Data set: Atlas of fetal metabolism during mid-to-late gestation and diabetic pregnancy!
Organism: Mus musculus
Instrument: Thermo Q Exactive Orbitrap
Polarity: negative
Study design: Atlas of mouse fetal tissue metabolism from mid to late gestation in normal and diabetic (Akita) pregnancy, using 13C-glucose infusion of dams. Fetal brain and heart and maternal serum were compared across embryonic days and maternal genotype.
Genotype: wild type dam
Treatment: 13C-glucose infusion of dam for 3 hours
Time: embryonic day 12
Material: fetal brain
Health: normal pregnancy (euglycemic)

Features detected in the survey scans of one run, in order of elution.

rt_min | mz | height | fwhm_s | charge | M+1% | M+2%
11.67 | 174.0392 | 1.6e4 | 38 | - | - | -
11.67 | 581.9092 | 1.5e4 | 24 | - | - | -
11.67 | 548.9662 | 1.4e4 | 28 | - | - | -
11.67 | 641.9274 | 1.3e4 | 28 | - | - | -
11.73 | 233.0293 | 5.8e4 | 17 | - | - | -
11.73 | 159.1125 | 5.2e4 | 24 | - | - | -
11.73 | 145.0127 | 2.5e4 | 21 | - | - | -
11.73 | 272.4701 | 2.2e4 | 21 | - | - | -
11.73 | 235.0360 | 1.8e4 | 17 | - | - | -
11.73 | 279.0719 | 1.4e4 | 21 | - | - | -
11.73 | 199.1051 | 1.3e4 | 21 | - | - | -
11.73 | 362.0496 | 1.2e4 | 28 | - | - | -
11.78 | 143.9141 | 5.8e4 | 48 | - | - | -
11.78 | 171.0285 | 4.9e4 | 24 | - | - | -
11.78 | 173.0352 | 4.3e4 | 21 | - | - | -
11.78 | 196.8938 | 3.1e4 | 35 | - | - | -
11.78 | 184.9342 | 2.6e4 | 66 | - | - | -
11.78 | 194.8738 | 1.8e4 | 38 | - | - | -
11.78 | 194.8949 | 1.8e4 | 24 | - | - | -
11.78 | 172.0317 | 1.8e4 | 14 | - | - | -
11.78 | 116.9225 | 1.8e4 | 17 | - | - | -
11.78 | 274.8714 | 1.4e4 | 21 | - | - | -
11.78 | 127.0386 | 1.3e4 | 28 | - | - | -
11.84 | 140.9814 | 6.5e4 | 17 | - | - | -
11.84 | 194.9121 | 1.5e4 | 41 | - | - | -
11.84 | 297.1519 | 1.3e4 | 87 | - | - | -
11.84 | 79.9555 | 1.3e4 | 415 | - | - | -
11.90 | 192.9101 | 1.4e5 | 48 | - | - | -
11.90 | 114.9326 | 1.2e5 | 45 | - | - | -
11.90 | 118.9254 | 7.1e4 | 45 | - | - | -
11.90 | 350.8594 | 7.0e4 | 41 | 1 | 30 | -
11.90 | 290.8929 | 6.9e4 | 38 | - | - | -
11.90 | 216.8526 | 3.0e4 | 31 | - | - | -
11.90 | 270.8877 | 2.5e4 | 55 | - | - | -
11.90 | 292.8903 | 1.3e4 | 35 | - | - | -
11.96 | 196.9021 | 1.1e5 | 48 | - | - | -
11.96 | 273.8823 | 9.5e4 | 45 | - | - | -
11.96 | 182.9560 | 8.0e4 | 160 | - | - | -
11.96 | 274.8797 | 3.8e4 | 48 | - | - | -
11.96 | 184.8925 | 3.0e4 | 95 | - | - | -
11.96 | 485.1973 | 2.8e4 | 21 | - | - | -
11.96 | 116.8933 | 2.8e4 | 31 | - | - | -
11.96 | 246.9289 | 2.7e4 | 63 | - | - | -
11.96 | 116.9127 | 2.4e4 | 48 | - | - | -
11.96 | 194.9388 | 2.4e4 | 73 | - | - | -
11.96 | 290.0284 | 2.4e4 | 83 | - | - | -
11.96 | 316.8891 | 2.4e4 | 74 | - | - | -
11.96 | 194.8322 | 2.3e4 | 45 | - | - | -
11.96 | 286.0122 | 2.2e4 | 90 | - | - | -
11.96 | 99.9242 | 2.2e4 | 55 | - | - | -
11.96 | 194.9138 | 2.2e4 | 38 | - | - | -
11.96 | 312.0103 | 2.1e4 | 77 | - | - | -
11.96 | 116.9314 | 1.9e4 | 31 | - | - | -
11.96 | 264.9075 | 1.7e4 | 77 | - | - | -
11.96 | 194.9509 | 1.7e4 | 38 | - | - | -
11.96 | 156.9196 | 1.7e4 | 41 | - | - | -
11.96 | 272.0178 | 1.5e4 | 77 | - | - | -
12.01 | 323.1448 | 1.5e5 | 24 | 1 | 13 | -
12.01 | 222.9140 | 5.4e4 | 66 | - | - | -
12.01 | 138.9090 | 2.1e4 | 41 | - | - | -
12.01 | 176.8941 | 1.9e4 | 45 | - | - | -
12.01 | 244.9048 | 1.9e4 | 73 | - | - | -
12.01 | 268.0703 | 1.6e4 | 70 | - | - | -
12.01 | 116.9307 | 1.5e4 | 38 | - | - | -
12.01 | 312.9011 | 1.2e4 | 49 | - | - | -
12.01 | 300.9020 | 1.2e4 | 59 | - | - | -
12.01 | 260.9282 | 1.2e4 | 42 | - | - | -
12.07 | 182.9377 | 7.8e4 | 24 | - | - | -
12.07 | 228.9308 | 5.9e4 | 73 | - | - | -
12.07 | 180.9568 | 5.2e4 | 66 | - | - | -
12.07 | 298.9125 | 4.8e4 | 52 | - | - | -
12.07 | 206.9486 | 4.2e4 | 83 | - | - | -
12.07 | 254.9183 | 3.3e4 | 69 | - | - | -
12.07 | 345.1267 | 3.1e4 | 24 | - | - | -
12.07 | 176.9408 | 3.0e4 | 77 | - | - | -
12.07 | 134.9716 | 2.8e4 | 80 | - | - | -
12.07 | 116.9142 | 2.3e4 | 24 | - | - | -
12.07 | 294.9032 | 1.9e4 | 66 | - | - | -
12.07 | 194.8768 | 1.9e4 | 24 | - | - | -
12.07 | 258.8908 | 1.5e4 | 73 | - | - | -
12.07 | 158.9746 | 1.4e4 | 73 | - | - | -
12.13 | 122.9660 | 1.7e5 | 90 | - | - | -
12.13 | 188.9381 | 1.1e5 | 83 | - | - | -
12.13 | 156.9416 | 9.6e4 | 83 | - | - | -
12.13 | 140.9641 | 7.8e4 | 76 | - | - | -
12.13 | 250.0357 | 6.0e4 | 93 | - | - | -
12.13 | 204.9120 | 4.9e4 | 80 | - | - | -
12.13 | 182.9299 | 4.4e4 | 75 | - | - | -
12.13 | 314.8853 | 2.7e4 | 45 | - | - | -
12.13 | 116.9229 | 2.1e4 | 31 | - | - | -
12.13 | 116.9608 | 2.1e4 | 45 | - | - | -
12.13 | 194.8956 | 2.0e4 | 38 | - | - | -
12.13 | 194.9769 | 1.9e4 | 45 | - | - | -
12.13 | 368.8698 | 1.9e4 | 45 | - | - | -
12.13 | 291.8928 | 1.5e4 | 34 | - | - | -
12.13 | 310.9011 | 1.4e4 | 59 | - | - | -
12.13 | 280.9027 | 1.4e4 | 66 | - | - | -
12.13 | 352.8566 | 1.3e4 | 24 | - | - | -
12.13 | 131.9923 | 1.3e4 | 14 | - | - | -
12.13 | 337.8971 | 1.3e4 | 38 | - | - | -
12.13 | 392.8621 | 1.3e4 | 28 | - | - | -
12.13 | 142.9617 | 1.3e4 | 73 | - | - | -
12.19 | 94.9915 | 1.3e5 | 44 | - | - | -
12.19 | 184.9666 | 9.0e4 | 113 | - | - | -
12.19 | 140.9767 | 6.5e4 | 87 | - | - | -
12.19 | 112.0025 | 4.6e4 | 24 | - | - | -
12.19 | 220.9351 | 4.2e4 | 55 | - | - | -
12.19 | 183.9874 | 3.5e4 | 24 | - | - | -
12.19 | 320.8946 | 2.7e4 | 38 | - | - | -
12.19 | 210.0033 | 1.7e4 | 17 | - | - | -
12.19 | 162.9592 | 1.6e4 | 59 | - | - | -
12.19 | 278.9197 | 1.5e4 | 226 | - | - | -
12.19 | 297.9163 | 1.3e4 | 69 | - | - | -
12.19 | 200.9406 | 1.2e4 | 96 | - | - | -
12.25 | 154.9458 | 9.8e4 | 45 | - | - | -
12.25 | 232.9236 | 8.1e4 | 41 | - | - | -
12.25 | 173.9562 | 7.8e4 | 45 | - | - | -
12.25 | 233.9232 | 1.4e4 | 34 | - | - | -
12.30 | 313.1847 | 1.8e5 | 17 | - | - | -
12.30 | 265.0563 | 1.5e5 | 20 | - | - | -
12.30 | 182.8966 | 9.1e4 | 34 | - | - | -
12.30 | 251.0614 | 5.2e4 | 23 | - | - | -
12.30 | 174.9533 | 5.2e4 | 45 | - | - | -
12.30 | 291.0542 | 4.9e4 | 17 | - | - | -
12.30 | 285.0372 | 4.5e4 | 17 | - | - | -
12.30 | 269.0723 | 4.4e4 | 20 | - | - | -
12.30 | 241.0851 | 4.1e4 | 14 | - | - | -
12.30 | 243.0803 | 3.9e4 | 17 | - | - | -
12.30 | 287.0381 | 3.8e4 | 17 | - | - | -
12.30 | 334.1407 | 3.0e4 | 17 | - | - | -
12.30 | 309.0519 | 2.7e4 | 20 | - | - | -
12.30 | 356.1851 | 2.5e4 | 17 | - | - | -
12.30 | 269.0599 | 2.3e4 | 33 | - | - | -
12.30 | 343.0622 | 2.2e4 | 45 | - | - | -
12.30 | 433.1428 | 2.1e4 | 13 | - | - | -
12.30 | 381.2019 | 2.1e4 | 217 | - | - | -
12.30 | 170.1001 | 2.1e4 | 140 | - | - | -
12.30 | 156.0652 | 1.9e4 | 405 | - | - | -
12.30 | 351.0086 | 1.8e4 | 14 | - | - | -
12.30 | 361.1493 | 1.6e4 | 273 | - | - | -
12.30 | 281.0212 | 1.4e4 | 36 | - | - | -
12.30 | 226.1075 | 1.3e4 | 294 | - | - | -
12.36 | 185.0893 | 2.0e5 | 30 | 1 | 6 | -
12.36 | 170.9955 | 1.5e5 | 377 | - | - | -
12.36 | 229.0794 | 9.6e4 | 27 | - | - | -
12.36 | 115.9192 | 9.4e4 | 13 | - | - | -
12.36 | 209.0079 | 8.7e4 | 20 | - | - | -
12.36 | 203.0874 | 8.7e4 | 40 | - | - | -
12.36 | 245.0225 | 7.6e4 | 13 | - | - | -
12.36 | 219.0652 | 7.0e4 | 33 | - | - | -
12.36 | 331.1827 | 4.2e4 | 20 | - | - | -
12.36 | 110.0225 | 3.8e4 | 17 | - | - | -
12.36 | 100.9321 | 2.6e4 | 13 | - | - | -
12.36 | 353.1769 | 2.4e4 | 13 | - | - | -
12.36 | 146.0939 | 2.3e4 | 16 | - | - | -
12.36 | 201.0324 | 2.3e4 | 13 | - | - | -
12.36 | 371.1748 | 2.2e4 | 17 | - | - | -
12.36 | 347.1600 | 2.2e4 | 20 | - | - | -
12.36 | 351.1821 | 2.1e4 | 30 | - | - | -
12.36 | 293.1750 | 2.0e4 | 393 | - | - | -
12.36 | 212.0877 | 1.8e4 | 36 | - | - | -
12.36 | 195.0500 | 1.8e4 | 123 | - | - | -
12.36 | 267.0357 | 1.8e4 | 33 | - | - | -
12.36 | 243.0742 | 1.7e4 | 20 | - | - | -
12.36 | 198.9874 | 1.6e4 | 13 | - | - | -
12.36 | 188.0917 | 1.5e4 | 167 | - | - | -
12.36 | 175.0235 | 1.4e4 | 36 | - | - | -
12.36 | 296.0070 | 1.2e4 | 88 | - | - | -
12.41 | 526.0930 | 3.9e4 | 26 | - | - | -
12.41 | 223.0868 | 3.5e4 | 36 | - | - | -
12.41 | 483.9835 | 3.1e4 | 29 | - | - | -
12.41 | 345.0591 | 3.0e4 | 26 | - | - | -
12.41 | 532.1129 | 2.9e4 | 26 | - | - | -
12.41 | 184.9515 | 2.7e4 | 129 | - | - | -
12.41 | 145.1426 | 2.5e4 | 23 | - | - | -
12.41 | 457.0183 | 2.4e4 | 26 | - | - | -
12.41 | 170.0809 | 1.6e4 | 534 | - | - | -
12.41 | 245.0535 | 1.5e4 | 26 | - | - | -
12.41 | 100.0389 | 1.3e4 | 202 | - | - | -
12.41 | 301.0644 | 1.3e4 | 26 | - | - | -
12.47 | 320.1237 | 2.0e5 | 16 | - | - | -
12.47 | 320.0768 | 1.9e5 | 16 | - | - | -
12.47 | 320.2127 | 1.9e5 | 13 | 1 | 12 | -
12.47 | 194.0285 | 1.8e5 | 26 | - | - | -
12.47 | 440.0196 | 1.3e5 | 26 | 1 | 12 | -
12.47 | 146.0443 | 1.3e5 | 23 | - | - | -
12.47 | 358.0171 | 9.4e4 | 26 | 1 | 17 | -
12.47 | 137.5311 | 8.7e4 | 16 | - | - | -
12.47 | 531.1481 | 8.1e4 | 20 | 1 | 25 | -
12.47 | 195.0320 | 7.5e4 | 26 | 1 | 24 | -
12.47 | 488.1354 | 7.5e4 | 23 | 1 | 31 | -
12.47 | 490.1230 | 6.9e4 | 16 | - | - | -
12.47 | 462.0027 | 6.6e4 | 26 | - | - | -
12.47 | 196.0600 | 5.4e4 | 20 | - | - | -
12.47 | 319.9837 | 5.1e4 | 16 | - | - | -
12.47 | 701.0619 | 4.9e4 | 20 | - | - | -
12.47 | 707.0752 | 4.9e4 | 20 | - | - | -
12.47 | 510.1145 | 4.8e4 | 23 | 1 | 30 | -
12.47 | 553.1313 | 4.6e4 | 26 | - | - | -
12.47 | 510.1314 | 4.3e4 | 23 | - | - | -
